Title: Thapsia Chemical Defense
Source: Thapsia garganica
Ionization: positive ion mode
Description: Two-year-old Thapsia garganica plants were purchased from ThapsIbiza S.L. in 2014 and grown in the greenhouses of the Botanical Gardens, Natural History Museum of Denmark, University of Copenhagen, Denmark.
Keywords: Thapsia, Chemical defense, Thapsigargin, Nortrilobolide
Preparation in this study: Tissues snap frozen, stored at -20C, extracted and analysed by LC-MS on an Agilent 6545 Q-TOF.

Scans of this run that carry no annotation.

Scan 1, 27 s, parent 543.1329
[201.0163, 1]
[338.9328, 2]
[346.1987, 1]
[381.0782, 17]
[381.4116, 1]
[382.0736, 2]
[382.2969, 1]
[383.0955, 1]
[383.3890, 1]
[410.1188, 1]
[413.9930, 1]
[540.5415, 1]
[543.1316, 100]

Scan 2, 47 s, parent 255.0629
[99.0828, 6]
[109.0280, 22]
[131.0863, 32]
[131.1215, 3]
[177.0878, 5]
[201.1633, 10]
[203.9859, 33]
[204.0418, 3]
[237.0730, 19]
[255.0621, 100]

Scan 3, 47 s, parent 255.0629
[73.0265, 100]
[73.0495, 14]
[73.0702, 8]
[110.9744, 57]
[111.1300, 7]
[122.0302, 38]
[143.0180, 100]
[143.0466, 9]
[143.0719, 3]
[146.1798, 45]
[148.1120, 33]
[167.9167, 38]
[176.0715, 24]
[193.0871, 88]
[193.1999, 3]
[229.1172, 4]

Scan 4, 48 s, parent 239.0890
[45.0319, 16]
[80.9656, 78]
[82.9950, 17]
[84.0786, 9]
[95.0472, 28]
[103.0535, 99]
[103.0816, 16]
[106.0532, 29]
[110.9738, 14]
[124.8953, 100]
[124.9440, 6]
[146.0313, 100]
[146.0794, 3]

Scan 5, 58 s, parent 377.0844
[70.0633, 28]
[70.0826, 15]
[81.0703, 68]
[105.0682, 100]
[105.0960, 8]
[105.1194, 6]
[109.8483, 9]
[127.1355, 15]
[130.0608, 8]
[135.0453, 25]
[157.0984, 74]
[157.1232, 7]
[163.0389, 39]
[166.0948, 99]
[166.1289, 15]
[166.1639, 6]
[175.0043, 31]
[195.9825, 16]

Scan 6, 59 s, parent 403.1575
[116.0657, 9]
[117.0315, 22]
[125.0697, 100]
[125.1243, 7]
[145.0245, 22]
[145.1016, 80]
[145.1235, 13]
[145.1653, 6]
[163.2105, 26]
[177.0852, 54]
[180.1574, 7]
[202.1118, 28]
[244.0738, 53]
[244.1483, 5]
[290.0431, 89]
[290.0770, 19]
[335.0918, 32]
[388.8396, 15]

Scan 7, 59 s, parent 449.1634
[55.9331, 100]
[69.0326, 100]
[99.0414, 16]
[120.0783, 71]
[163.0375, 94]
[163.1044, 5]
[173.1285, 58]
[185.8595, 7]
[190.0945, 99]
[190.1453, 7]
[243.1097, 64]
[243.1429, 8]
[273.1312, 81]
[287.1839, 23]
[288.8872, 51]
[377.0994, 55]
[377.1259, 14]
[393.0502, 12]

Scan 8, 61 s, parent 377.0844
[73.0523, 15]
[84.0813, 39]
[114.0536, 68]
[114.0854, 8]
[117.0323, 26]
[123.0412, 15]
[127.0048, 24]
[127.0277, 5]
[135.8378, 14]
[145.0269, 100]
[163.0344, 52]
[163.0823, 3]
[169.0723, 50]
[176.0716, 68]
[176.1447, 4]
[204.0614, 46]

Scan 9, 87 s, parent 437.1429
[68.0562, 100]
[68.1007, 3]
[83.0492, 84]
[84.0793, 79]
[97.0265, 48]
[97.0443, 6]
[99.0418, 36]
[111.0428, 18]
[119.0818, 24]
[122.1313, 61]
[128.0417, 26]
[137.0570, 25]
[163.0441, 96]
[163.0826, 5]
[183.1163, 70]
[268.0382, 41]
[376.0519, 8]
[384.4073, 17]

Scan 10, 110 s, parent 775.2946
[355.1524, 11]
[399.1412, 100]
[400.1458, 3]
[415.1676, 3]
[443.1670, 10]
[465.1504, 3]

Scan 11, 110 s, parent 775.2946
[145.0645, 7]
[239.1426, 5]
[285.1514, 4]
[313.1465, 6]
[339.1553, 6]
[339.1755, 3]
[339.2278, 4]
[354.2341, 4]
[355.1515, 57]
[356.1534, 5]
[369.1423, 4]
[397.2662, 3]
[399.1414, 100]
[399.1758, 32]
[411.1164, 6]
[429.1231, 3]
[589.1091, 3]

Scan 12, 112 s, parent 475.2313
[81.0304, 57]
[105.0690, 44]
[109.0635, 37]
[111.0406, 50]
[121.0638, 18]
[161.0179, 49]
[186.2184, 18]
[191.0303, 54]
[192.0404, 33]
[205.0647, 23]
[215.0659, 100]
[216.0703, 20]
[217.0675, 42]
[219.0987, 37]
[233.0794, 21]
[332.1571, 87]
[351.1414, 31]
[431.2825, 33]
